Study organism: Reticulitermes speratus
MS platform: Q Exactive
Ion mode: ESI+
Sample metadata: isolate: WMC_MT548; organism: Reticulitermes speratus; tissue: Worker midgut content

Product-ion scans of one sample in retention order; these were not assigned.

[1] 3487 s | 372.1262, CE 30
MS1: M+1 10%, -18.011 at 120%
91.0581 (0.160), 103.1275 (0.075), 180.1679 (0.090), 184.9696 (0.300), 193.8598 (0.079), 208.9571 (0.184), 226.9672 (1.000), 227.0165 (0.128), 244.9780 (0.142), 269.0145 (0.503), 286.0154 (0.079)

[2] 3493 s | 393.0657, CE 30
57.0708 (0.124), 71.0864 (0.179), 149.0236 (1.000), 150.0270 (0.541), 151.0289 (0.079), 167.0340 (0.087), 168.0374 (0.081), 191.0709 (0.074), 209.0812 (0.132), 210.0843 (0.080), 226.8932 (0.084), 248.9144 (0.203), 266.9255 (0.232), 308.9723 (0.139)

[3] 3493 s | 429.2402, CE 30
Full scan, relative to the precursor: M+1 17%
196.8318 (0.269), 258.1331 (0.280), 315.9303 (0.282), 327.0783 (1.000), 401.6886 (0.303)

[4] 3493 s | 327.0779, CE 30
98.9847 (1.000), 116.9952 (0.016), 159.0422 (0.147), 174.9926 (0.126), 210.1808 (0.017), 286.0424 (0.019), 327.0784 (0.144)

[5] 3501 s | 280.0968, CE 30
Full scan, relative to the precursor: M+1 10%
118.9431 (0.169), 135.9457 (0.609), 136.9539 (0.144), 149.0237 (1.000), 150.0270 (0.161), 153.9563 (0.405), 160.9900 (0.234), 177.9926 (0.247), 179.0004 (0.336), 191.0710 (0.089), 196.0032 (0.166), 205.0157 (0.113), 209.0809 (0.106), 221.0473 (0.318)

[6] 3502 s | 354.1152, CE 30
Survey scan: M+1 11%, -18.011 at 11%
85.9667 (0.592), 103.0755 (0.485), 111.9941 (0.493), 226.9682 (0.694), 230.8701 (0.665), 235.1470 (0.699), 269.0150 (1.000), 270.8410 (0.599)

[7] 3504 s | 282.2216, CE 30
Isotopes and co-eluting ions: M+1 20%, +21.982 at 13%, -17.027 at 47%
97.1017 (0.045), 99.0813 (0.035), 109.1015 (0.048), 121.1021 (0.047), 135.9455 (0.069), 153.9560 (0.035), 178.9999 (0.052), 197.9286 (0.038), 222.0488 (0.039), 223.0636 (0.062), 225.0432 (0.103), 239.0957 (0.050), 282.2219 (1.000)

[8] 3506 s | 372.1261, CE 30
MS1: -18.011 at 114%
57.0707 (0.071), 91.0581 (0.132), 133.1030 (0.073), 184.9697 (0.242), 208.9562 (0.260), 226.9670 (1.000), 227.0166 (0.145), 227.9704 (0.125), 244.9778 (0.118), 269.0143 (0.494), 315.3560 (0.095)

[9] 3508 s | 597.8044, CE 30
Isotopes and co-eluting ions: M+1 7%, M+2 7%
59.0884 (0.677), 202.8732 (0.956), 239.9917 (0.916), 269.2594 (0.867), 355.9310 (1.000)

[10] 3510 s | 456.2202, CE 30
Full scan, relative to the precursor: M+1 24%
50.9375 (0.128), 140.8347 (0.163), 183.9121 (0.185), 253.0190 (0.336), 269.0149 (0.241), 293.0509 (0.398), 311.0605 (1.000), 353.1077 (0.469), 400.4399 (0.192), 405.2518 (0.193)

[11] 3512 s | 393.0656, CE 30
57.0707 (0.123), 71.0864 (0.171), 149.0237 (1.000), 150.0271 (0.525), 151.0291 (0.084), 167.0347 (0.110), 191.0699 (0.109), 208.8828 (0.063), 209.0809 (0.143), 210.0851 (0.071), 226.8941 (0.066), 248.9144 (0.177), 266.9255 (0.214), 308.9720 (0.140)

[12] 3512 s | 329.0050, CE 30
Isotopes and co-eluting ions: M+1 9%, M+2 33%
77.9545 (0.018), 98.9848 (1.000), 116.9954 (0.023), 159.0421 (0.175), 160.9178 (0.050), 174.9923 (0.091), 176.9897 (0.056), 184.9706 (0.113), 202.9640 (0.022), 227.0168 (0.086)
